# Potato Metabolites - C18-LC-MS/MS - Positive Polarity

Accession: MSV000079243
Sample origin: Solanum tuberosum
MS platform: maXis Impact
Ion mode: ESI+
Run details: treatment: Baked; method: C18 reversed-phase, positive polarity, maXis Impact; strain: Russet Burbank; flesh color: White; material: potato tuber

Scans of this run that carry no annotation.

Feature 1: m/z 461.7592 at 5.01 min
big peaks [above 20% of base peak]	389.226 379.232 266.154 256.158 251.145 223.150 207.107 187.102 166.055 147.108 143.114 130.082 129.099 120.077 114.052 110.069 86.095 84.079
mid-size peaks [5-20%]	456.267 381.203 361.225 341.137 326.163 294.174 284.152 267.156 248.144 244.123 234.118 226.112 215.095 185.158 183.144 148.056 131.045 111.073

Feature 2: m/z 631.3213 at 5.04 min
big peaks [above 20% of base peak]	570.308 326.161 325.099 276.164 185.159 147.072 130.045 129.098 120.077
mid-size peaks [5-20%]	591.312 590.304 491.250 430.733 422.216 374.191 351.078 327.156 302.126 293.177 284.116 263.167 246.137 230.131 226.116 222.113 215.095 213.155 211.141 207.107 200.133 195.107 187.101 183.145 136.072 130.100 86.095

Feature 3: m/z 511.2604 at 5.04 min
big peaks [above 20% of base peak]	491.250 455.212 358.163 341.168 341.136 326.163 313.140 226.111 207.106 205.091 201.117 183.143 147.072 130.047 129.098 120.078 84.078
mid-size peaks [5-20%]	438.182 404.216 359.167 340.152 276.162 244.125 243.139 240.127 235.098 230.070 200.130 195.106 183.106 182.125 181.126 136.072 101.105 101.067 86.095

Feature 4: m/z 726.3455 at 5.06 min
big peaks [above 20% of base peak]	683.315 649.348 590.312 571.311 570.308 502.283 491.252 448.237 377.226 376.725 334.182 326.165 325.673 276.163 228.129 215.097 213.154 185.159 183.145 147.072 130.046 129.099 120.078 84.080
mid-size peaks [5-20%]	650.346 553.278 448.736 363.194 358.165 341.136 320.185 313.143 284.116 226.113 207.106 187.102

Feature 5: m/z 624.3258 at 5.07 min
big peaks [above 20% of base peak]	622.013
mid-size peaks [5-20%]	558.003 539.991 477.976 136.072
small peaks [below 5%]	540.993 475.984 455.977 415.960 413.966 393.959 331.945 289.938 249.151 187.101 129.099 120.076

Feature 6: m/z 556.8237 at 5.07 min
big peaks [above 20% of base peak]	532.225 441.740 341.208 301.108 284.087 272.171 260.192 240.130 233.076 228.127 227.103 215.131 213.152 211.100 210.120 201.117 200.135 199.065 187.067 186.164 185.159 185.121 183.108 173.123 159.085 157.092 147.072 141.097 136.071 131.049 130.085 129.098 120.078 102.050 101.066 86.095

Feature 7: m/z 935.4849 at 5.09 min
big peaks [above 20% of base peak]	935.484 553.287 458.219 440.208 357.171 286.135 268.126 215.100
mid-size peaks [5-20%]	926.979 926.483 658.331 650.345 606.820 571.299 554.293 488.271 459.219 441.209 422.195 373.197 358.175 327.164 317.063 287.136 284.117 269.129 258.141 244.125 240.129 215.135 198.093 197.089 187.142 173.089 147.110 129.098

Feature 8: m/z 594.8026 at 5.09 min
big peaks [above 20% of base peak]	594.798 539.251 486.747 486.246 462.194 413.197 352.085 351.079 339.167 326.107 325.100 279.124 264.142 263.134 226.113 222.106 217.086 211.142 203.082 201.121 200.132 192.066 183.145 177.052 175.069 175.036 169.131 159.089 147.074 136.073 133.027 129.100 120.078 112.082 110.069 86.095

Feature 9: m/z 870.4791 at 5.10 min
big peaks [above 20% of base peak]	870.477 498.210 129.099
mid-size peaks [5-20%]	868.550 868.457 867.559 867.455 759.365 624.298 611.294 593.276 486.277 480.200 474.321 470.305 469.315 399.179 398.201 397.166 373.273 288.113 270.105 260.196 243.133 243.098 217.117 215.135 212.098 201.118 200.101 187.069 177.050 159.084 157.101 102.056 86.093

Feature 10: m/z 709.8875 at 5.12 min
big peaks [above 20% of base peak]	665.362 628.352 398.207 380.251 311.138 297.121 293.187 247.139 245.183 233.162 226.153 223.111 222.111 219.148 216.124 214.128 201.123 198.086 197.128 187.107 185.095 177.057 173.126 169.132 159.077 157.135 136.074 130.105 130.053 129.101 123.043 120.080 86.098 84.082
mid-size peaks [5-20%]	696.348 202.086

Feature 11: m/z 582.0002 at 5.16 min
big peaks [above 20% of base peak]	570.330 326.175 201.126 185.167 147.078 130.052 129.104
mid-size peaks [5-20%]	571.333 553.304 502.304 491.265 485.240 456.285 404.233 376.739 358.176 341.149 316.154 313.155 298.143 276.173 246.147 244.132 229.121 228.136 226.121 222.126 213.162 207.116 205.099 200.141 183.151 183.115 120.082 86.098 84.083

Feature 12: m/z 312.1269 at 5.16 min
big peaks [above 20% of base peak]	177.056 149.062 145.030 117.035
mid-size peaks [5-20%]	178.059 89.040
small peaks [below 5%]	162.056 151.099 150.065 146.035 135.043 134.038 118.037 106.041
